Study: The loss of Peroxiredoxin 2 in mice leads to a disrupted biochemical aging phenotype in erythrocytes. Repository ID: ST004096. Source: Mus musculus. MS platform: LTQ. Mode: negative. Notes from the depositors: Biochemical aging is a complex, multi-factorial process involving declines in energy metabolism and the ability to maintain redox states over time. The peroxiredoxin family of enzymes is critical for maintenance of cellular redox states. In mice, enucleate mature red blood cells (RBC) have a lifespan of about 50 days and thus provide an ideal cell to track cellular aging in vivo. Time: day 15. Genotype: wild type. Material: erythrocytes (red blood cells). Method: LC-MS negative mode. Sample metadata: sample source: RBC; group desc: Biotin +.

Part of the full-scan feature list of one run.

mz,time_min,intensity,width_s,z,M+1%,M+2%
388.3,5.63,3.5e3,8,-,-,-
906.7,5.63,3.2e3,6,-,-,-
878.5,5.64,1.2e4,3,-,-,-
114.2,5.64,1.2e4,3,-,-,-
869.3,5.64,1.0e4,2,-,-,-
267.4,5.64,1.0e4,3,-,-,-
314.6,5.64,9.6e3,3,-,-,-
672.5,5.64,8.5e3,2,-,-,-
736.6,5.64,8.2e3,5,-,-,-
258.4,5.64,7.9e3,5,-,-,-
588.4,5.64,7.5e3,2,-,-,-
138.2,5.64,7.1e3,7,-,-,-
461.3,5.64,7.0e3,17,-,-,-
544.4,5.64,6.9e3,3,-,-,-
272.3,5.64,6.6e3,4,-,-,-
176.1,5.64,6.6e3,3,-,-,-
698.7,5.64,3.1e3,3,-,-,-
147.2,5.65,1.1e4,6,-,-,-
888.5,5.65,1.0e4,7,-,-,-
239.1,5.65,8.9e3,3,-,-,-
452.4,5.65,8.3e3,2,-,-,-
212.1,5.65,7.9e3,2,-,-,-
356.7,5.65,7.6e3,5,-,-,-
553.2,5.65,4.5e3,4,-,-,-
475.4,5.65,1.2e4,3,-,-,-
616.3,5.65,8.9e3,2,-,-,-
538.4,5.65,8.1e3,2,-,-,-
666.1,5.65,7.9e3,9,-,-,-
107.9,5.65,5.7e3,4,-,-,-
273.2,5.65,5.1e3,8,-,-,-
605.7,5.65,4.6e3,3,-,-,-
746.8,5.65,4.2e3,3,-,-,-
226.2,5.65,4.1e3,4,-,-,-
477.4,5.66,1.2e4,2,-,-,-
134.3,5.66,9.7e3,25,-,-,-
152.2,5.66,9.0e3,48,-,-,-
732.5,5.66,7.8e3,4,-,-,-
644.2,5.66,7.6e3,4,-,-,-
666.8,5.66,7.0e3,3,-,-,-
905.9,5.66,6.8e3,4,-,-,-
342.3,5.66,6.3e3,3,-,-,-
608.3,5.66,6.2e3,4,-,-,-
195.2,5.66,6.1e3,4,-,-,-
168.2,5.66,6.0e3,22,-,-,-
451.5,5.66,4.7e3,6,-,-,-
687.8,5.66,3.9e3,5,-,-,-
891.5,5.66,3.6e3,4,-,-,-
289.4,5.66,3.2e3,4,-,-,-
419.6,5.67,1.3e4,4,-,-,-
448.4,5.67,9.7e3,4,-,-,-
429.4,5.67,8.7e3,2,-,-,-
820.5,5.67,6.8e3,8,-,-,-
353.4,5.67,6.7e3,4,-,-,-
397.3,5.67,6.6e3,6,-,-,-
597.5,5.67,6.2e3,5,-,-,-
822.4,5.67,5.8e3,8,1,48,-
361.3,5.67,5.4e3,4,-,-,-
228.5,5.67,1.3e4,2,-,-,-
215.3,5.67,1.1e4,18,-,-,-
231.2,5.67,8.8e3,7,-,-,-
371.9,5.67,8.6e3,5,-,-,-
505.6,5.67,7.3e3,11,-,-,-
618.4,5.67,5.9e3,4,-,-,-
203.1,5.67,4.4e3,5,-,-,-
590.7,5.67,4.4e3,5,-,-,-
288.4,5.67,3.6e3,3,-,-,-
443.1,5.67,3.5e3,4,-,-,-
862.2,5.68,1.2e4,8,1,72,-
872.2,5.68,9.0e3,5,-,-,-
502.4,5.68,7.7e3,5,-,-,-
457.5,5.68,6.1e3,2,-,-,-
247.0,5.68,5.9e3,3,-,-,-
555.2,5.68,5.7e3,5,-,-,-
324.6,5.68,5.2e3,3,-,-,-
144.2,5.68,5.0e3,4,-,-,-
511.3,5.68,3.2e3,3,-,-,-
677.6,5.68,1.8e3,2,-,-,-
348.5,5.69,8.2e3,5,-,-,-
398.7,5.69,7.2e3,4,-,-,-
619.5,5.69,5.3e3,3,-,-,-
439.1,5.69,5.3e3,8,-,-,-
682.4,5.69,5.2e3,5,-,-,-
668.3,5.69,4.6e3,4,-,-,-
411.4,5.69,4.1e3,6,-,-,-
679.9,5.69,4.0e3,3,-,-,-
198.2,5.69,1.2e4,16,-,-,-
513.5,5.69,1.2e4,3,-,-,-
452.4,5.69,1.0e4,3,-,-,-
442.6,5.69,7.6e3,3,-,-,-
464.5,5.69,7.5e3,13,-,-,-
775.7,5.69,7.4e3,9,-,-,-
341.4,5.69,7.3e3,6,-,-,-
382.5,5.69,5.6e3,4,-,-,-
586.6,5.69,5.1e3,3,-,-,-
522.5,5.69,4.8e3,3,-,-,-
244.2,5.69,4.2e3,2,-,-,-
390.4,5.69,3.4e3,4,-,-,-
310.6,5.70,8.8e3,2,-,-,-
223.2,5.70,7.8e3,3,-,-,-
315.4,5.70,7.4e3,6,-,-,-
259.0,5.70,7.2e3,5,-,-,-
786.7,5.70,6.1e3,5,-,-,-
495.5,5.70,5.1e3,3,-,-,-
903.7,5.70,5.0e3,6,-,-,-
838.5,5.70,4.8e3,5,-,-,-
587.6,5.70,4.2e3,4,-,-,-
494.5,5.70,4.2e3,5,-,-,-
263.3,5.70,4.0e3,2,-,-,-
397.9,5.70,3.9e3,3,-,-,-
426.5,5.70,3.6e3,6,-,-,-
656.6,5.70,3.4e3,4,-,-,-
462.3,5.70,3.1e3,5,-,-,-
528.2,5.71,1.2e4,2,-,-,-
529.3,5.71,8.9e3,3,-,-,-
778.8,5.71,8.6e3,4,-,-,-
507.6,5.71,6.5e3,4,-,-,-
399.5,5.71,3.7e3,4,-,-,-
521.6,5.71,3.3e3,5,-,-,-
304.3,5.71,2.8e3,5,-,-,-
610.7,5.72,1.0e4,4,1,50,-
889.2,5.72,1.0e4,6,-,-,-
868.0,5.72,7.3e3,12,-,-,-
818.4,5.72,7.1e3,5,-,-,-
693.3,5.72,6.9e3,3,-,-,-
439.5,5.72,6.7e3,2,-,-,-
904.7,5.72,5.7e3,13,-,-,-
780.2,5.72,5.5e3,6,-,-,-
578.6,5.72,5.2e3,3,-,-,-
202.2,5.72,3.8e3,7,-,-,-
850.2,5.72,3.2e3,5,-,-,-
396.3,5.72,3.1e3,4,-,-,-
466.6,5.72,3.0e3,3,-,-,-
503.3,5.72,2.6e3,6,-,-,-
300.7,5.72,6.6e3,6,-,-,-
474.6,5.72,6.1e3,7,-,-,-
242.5,5.72,5.9e3,5,-,-,-
422.5,5.72,5.4e3,6,-,-,-
424.4,5.72,5.1e3,6,-,-,-
641.5,5.72,4.0e3,6,-,-,-
606.6,5.72,3.5e3,6,-,-,-
192.2,5.72,3.4e3,7,-,-,-
907.8,5.72,3.0e3,4,-,-,-
689.7,5.72,2.5e3,3,-,-,-
882.6,5.73,1.1e4,2,-,-,-
506.7,5.73,1.1e4,4,-,-,-
805.4,5.73,7.6e3,4,-,-,-
327.4,5.73,7.4e3,4,-,-,-
594.6,5.73,6.2e3,7,-,-,-
642.4,5.73,5.8e3,2,-,-,-
393.6,5.73,5.7e3,5,-,-,-
483.2,5.73,5.4e3,7,-,-,-
863.2,5.73,5.2e3,2,-,-,-
701.5,5.73,5.2e3,8,-,-,-
598.1,5.73,3.2e3,2,-,-,-
925.8,5.73,2.9e3,5,-,-,-
268.3,5.73,2.6e3,2,-,-,-
847.8,5.73,8.2e3,6,-,-,-
354.5,5.73,8.1e3,8,-,-,-
315.0,5.73,6.5e3,4,-,-,-
826.3,5.73,5.4e3,8,-,-,-
690.6,5.73,5.3e3,2,-,-,-
471.5,5.73,3.9e3,5,-,-,-
563.5,5.73,3.7e3,3,-,-,-
881.7,5.74,1.2e4,4,-,-,-
402.3,5.74,1.1e4,3,-,-,-
847.1,5.74,6.2e3,2,-,-,-
427.1,5.74,6.0e3,5,-,-,-
538.6,5.74,5.8e3,10,-,-,-
590.3,5.74,5.6e3,4,-,-,-
360.5,5.74,5.3e3,5,-,-,-
416.3,5.74,5.1e3,3,-,-,-
314.3,5.75,9.0e3,12,-,-,-
604.2,5.75,8.5e3,2,-,-,-
201.2,5.75,8.1e3,31,-,-,-
427.5,5.75,6.6e3,4,-,-,-
816.7,5.75,6.3e3,5,-,-,-
197.2,5.75,5.6e3,33,-,-,-
803.6,5.75,5.0e3,5,-,-,-
692.8,5.75,4.9e3,5,-,-,-
694.4,5.75,4.8e3,18,-,-,-
709.5,5.75,4.6e3,5,-,-,-
596.8,5.75,3.8e3,3,-,-,-
436.4,5.75,8.0e3,2,-,-,-
511.7,5.75,6.9e3,4,-,-,-
512.9,5.75,5.1e3,4,-,-,-
723.3,5.75,4.8e3,4,-,-,-
210.2,5.75,4.2e3,23,-,-,-
191.2,5.75,4.0e3,17,-,-,-
688.6,5.75,3.9e3,6,-,-,-
687.0,5.75,3.8e3,4,-,-,-
612.0,5.76,6.7e3,4,-,-,-
749.3,5.76,4.9e3,2,1,67,-
441.0,5.76,4.6e3,4,-,-,-
564.6,5.76,4.5e3,3,-,-,-
235.3,5.76,4.1e3,15,-,-,-
577.6,5.76,3.3e3,4,-,-,-
734.5,5.76,2.7e3,4,-,-,-
782.4,5.77,7.7e3,5,1,45,-
511.1,5.77,5.0e3,2,-,-,-
244.2,5.77,4.7e3,3,-,-,-
398.8,5.77,4.2e3,5,-,-,-
289.4,5.77,3.4e3,3,-,-,-
582.2,5.77,3.1e3,9,-,-,-
523.6,5.77,2.8e3,2,-,-,-
740.5,5.78,1.1e4,10,-,-,-
628.3,5.78,9.2e3,11,-,-,-
340.5,5.78,7.0e3,6,-,-,-
358.5,5.78,6.2e3,6,-,-,-
541.3,5.78,5.4e3,2,-,-,-
863.4,5.78,4.8e3,13,1,82,-
905.8,5.78,4.8e3,5,-,-,-
323.4,5.78,4.2e3,13,-,-,-
555.5,5.78,4.2e3,3,-,-,-
852.5,5.78,4.1e3,5,-,-,-
738.0,5.78,2.9e3,2,-,-,-
909.3,5.78,2.7e3,4,-,-,-
498.0,5.78,7.6e3,6,-,-,-
822.3,5.78,7.0e3,9,-,-,-
298.6,5.78,6.9e3,2,-,-,-
562.6,5.78,6.6e3,9,-,-,-
597.0,5.78,6.2e3,3,-,-,-
678.0,5.78,5.9e3,5,-,-,-
820.2,5.78,5.6e3,5,-,-,-
661.5,5.78,5.4e3,8,-,-,-
237.2,5.78,5.3e3,5,-,-,-
203.2,5.78,4.5e3,2,-,-,-
482.3,5.78,4.5e3,10,-,-,-
733.6,5.78,4.1e3,8,-,-,-
305.3,5.78,4.0e3,11,-,-,-
274.7,5.78,3.9e3,5,-,-,-
796.5,5.78,3.2e3,7,-,-,-
484.3,5.78,2.9e3,3,-,-,-
749.6,5.79,1.1e4,4,-,-,-
561.6,5.79,9.0e3,11,-,-,-
444.3,5.79,8.1e3,4,-,-,-
748.4,5.79,7.2e3,4,-,-,-
816.3,5.79,6.7e3,4,-,-,-
847.4,5.79,6.4e3,6,-,-,-
680.9,5.79,6.3e3,10,-,-,-
468.5,5.79,6.0e3,2,-,-,-
829.7,5.79,4.8e3,2,-,-,-
738.8,5.79,4.3e3,4,-,-,-
613.8,5.79,4.1e3,3,-,-,-
449.5,5.79,3.9e3,12,-,-,-
394.5,5.79,3.8e3,6,-,-,-
224.2,5.79,2.8e3,4,-,-,-
526.1,5.79,2.4e3,2,-,-,-
575.6,5.79,2.2e3,3,-,-,-
556.3,5.80,9.6e3,2,-,-,-
460.4,5.80,8.8e3,2,-,-,-
692.2,5.80,6.1e3,6,-,-,-
467.4,5.80,5.6e3,2,-,-,-
465.0,5.80,4.9e3,6,-,-,-
821.3,5.80,4.7e3,5,-,-,-
655.1,5.80,4.7e3,5,-,-,-
743.6,5.80,4.3e3,9,-,-,-
501.2,5.80,3.7e3,8,-,-,-
509.7,5.80,3.1e3,3,-,-,-
707.4,5.80,2.7e3,5,-,-,-
263.3,5.80,2.7e3,4,-,-,-
144.3,5.80,8.2e3,5,-,-,-
301.3,5.80,7.1e3,7,-,-,-
680.0,5.80,5.7e3,4,-,-,-
669.3,5.80,4.7e3,5,-,-,-
414.8,5.80,4.4e3,4,-,-,-
384.4,5.80,3.8e3,6,-,-,-
413.6,5.80,3.8e3,8,-,-,-
587.6,5.80,3.4e3,3,-,-,-
678.9,5.80,3.2e3,4,-,-,-
859.0,5.81,1.2e4,5,-,-,-
741.5,5.81,8.4e3,8,-,-,-
328.6,5.81,8.3e3,10,-,-,-
697.0,5.81,7.3e3,3,1,70,-
881.7,5.81,7.2e3,4,-,-,-
496.6,5.81,7.1e3,4,-,-,-
804.3,5.81,6.8e3,3,-,-,-
624.7,5.81,6.7e3,3,-,-,-
422.6,5.81,5.9e3,4,-,-,-
312.5,5.81,5.7e3,5,-,-,-
209.2,5.81,4.8e3,8,-,-,-
689.8,5.81,4.6e3,8,-,-,-
540.4,5.81,4.3e3,5,-,-,-
504.5,5.81,4.3e3,10,-,-,-
292.3,5.81,4.0e3,9,-,-,-
508.5,5.81,4.0e3,5,-,-,-
361.4,5.81,3.5e3,2,-,-,-
226.3,5.81,3.2e3,5,-,-,-
617.5,5.81,3.0e3,5,-,-,-
506.5,5.82,1.3e4,13,-,-,-
392.6,5.82,1.1e4,12,-,-,-
805.7,5.82,1.0e4,5,-,-,-
610.6,5.82,1.0e4,9,1,56,-
747.5,5.82,9.9e3,9,-,-,-
497.4,5.82,7.6e3,7,-,-,-
429.4,5.82,7.0e3,3,-,-,-
817.6,5.82,6.3e3,8,-,-,-
383.4,5.82,6.1e3,6,-,-,-
558.0,5.82,5.7e3,3,-,-,-
202.8,5.82,5.0e3,3,-,-,-
609.5,5.82,4.7e3,8,-,-,-
455.9,5.82,3.8e3,3,-,-,-
824.4,5.82,3.8e3,4,-,-,-
750.1,5.82,3.8e3,3,-,-,-
260.0,5.82,3.0e3,3,-,-,-
827.5,5.82,2.9e3,3,-,-,-
725.4,5.82,2.7e3,5,-,-,-
744.3,5.82,2.6e3,5,-,-,-
233.3,5.82,1.2e4,3,-,-,-
748.8,5.82,1.2e4,4,-,-,-
236.3,5.82,1.1e4,6,-,-,-
837.5,5.82,1.1e4,6,-,-,-
746.5,5.82,1.0e4,7,-,-,-
528.4,5.82,9.9e3,1,-,-,-
353.4,5.82,8.5e3,9,-,-,-
496.3,5.82,7.9e3,3,-,-,-
399.3,5.82,7.2e3,4,-,-,-
557.2,5.82,4.2e3,3,-,-,-
371.1,5.82,3.8e3,4,-,-,-
393.5,5.83,1.1e4,3,-,-,-
644.5,5.83,7.8e3,5,-,-,-
681.6,5.83,7.5e3,6,-,-,-
250.5,5.83,6.0e3,10,-,-,-
629.3,5.83,5.8e3,3,-,-,-
595.6,5.83,5.7e3,8,-,-,-
882.4,5.83,5.6e3,3,-,-,-
426.5,5.83,4.3e3,3,-,-,-
606.4,5.83,3.8e3,3,-,-,-
815.9,5.83,3.8e3,5,-,-,-
705.5,5.83,3.5e3,3,-,-,-
366.4,5.83,3.0e3,7,-,-,-
376.4,5.83,2.8e3,9,-,-,-
636.9,5.84,1.1e4,8,1,58,-
570.1,5.84,6.5e3,2,1,49,-
296.4,5.84,5.4e3,5,-,-,-
737.5,5.84,4.9e3,12,-,-,-
217.1,5.84,4.3e3,10,-,-,-
363.3,5.84,4.2e3,8,-,-,-
569.4,5.84,3.7e3,5,-,-,-
751.3,5.84,3.5e3,6,-,-,-
491.7,5.84,3.4e3,2,-,-,-
467.6,5.84,3.4e3,2,-,-,-
640.9,5.84,3.4e3,2,-,-,-
370.5,5.84,3.2e3,8,-,-,-
409.3,5.85,9.8e3,3,-,-,-
806.2,5.85,6.5e3,6,-,-,-
804.0,5.85,5.9e3,5,-,-,-
889.9,5.85,5.6e3,3,1,87,-
738.5,5.85,5.1e3,5,-,-,-
722.2,5.85,4.9e3,8,-,-,-
458.5,5.85,4.7e3,5,-,-,-
238.2,5.85,3.4e3,6,-,-,-
870.2,5.85,1.0e4,7,-,-,-
695.4,5.85,6.1e3,15,-,-,-
402.2,5.85,5.1e3,3,-,-,-
354.2,5.85,4.1e3,7,-,-,-
589.1,5.85,2.4e3,3,-,-,-
507.5,5.86,8.6e3,12,-,-,-
788.6,5.86,7.4e3,8,-,-,-
804.6,5.86,6.9e3,3,-,-,-
596.1,5.86,6.0e3,2,-,-,-
661.7,5.86,4.6e3,6,-,-,-
342.4,5.86,3.8e3,7,-,-,-
462.7,5.86,3.3e3,6,-,-,-
491.3,5.86,3.0e3,2,-,-,-
337.6,5.86,2.7e3,7,-,-,-
522.5,5.86,2.6e3,3,-,-,-
109.1,5.87,8.9e3,36,-,-,-
111.1,5.87,6.7e3,6,-,-,-
441.4,5.87,4.3e3,6,-,-,-
415.1,5.87,4.0e3,8,-,-,-
394.3,5.87,3.8e3,4,-,-,-
371.5,5.87,2.9e3,9,-,-,-
535.9,5.87,8.6e3,4,-,-,-
476.5,5.87,8.6e3,4,-,-,-
348.5,5.87,8.1e3,4,-,-,-
803.5,5.87,7.9e3,10,-,-,-
465.4,5.87,7.2e3,5,-,-,-
534.5,5.87,6.5e3,2,-,-,-
180.2,5.87,6.4e3,15,-,-,-
442.4,5.87,6.3e3,5,-,-,-
634.0,5.87,6.3e3,6,-,-,-
750.4,5.87,5.9e3,3,-,-,-
739.3,5.87,5.6e3,6,-,-,-
160.1,5.87,5.0e3,5,-,-,-
745.8,5.87,3.9e3,3,-,-,-
784.5,5.87,3.7e3,7,-,-,-
272.4,5.87,2.8e3,6,-,-,-
557.5,5.87,2.4e3,3,-,-,-
436.4,5.88,1.2e4,2,1,36,-
150.2,5.88,1.0e4,21,-,-,-
619.9,5.88,9.4e3,4,-,-,-
242.4,5.88,7.8e3,12,-,-,-
395.5,5.88,6.2e3,8,-,-,-
838.5,5.88,6.2e3,5,-,-,-
693.8,5.88,6.1e3,8,-,-,-
567.6,5.88,5.2e3,19,-,-,-
267.3,5.88,5.1e3,12,-,-,-
369.4,5.88,4.9e3,2,-,-,-
555.5,5.88,4.9e3,5,-,-,-
386.8,5.88,4.9e3,8,-,-,-
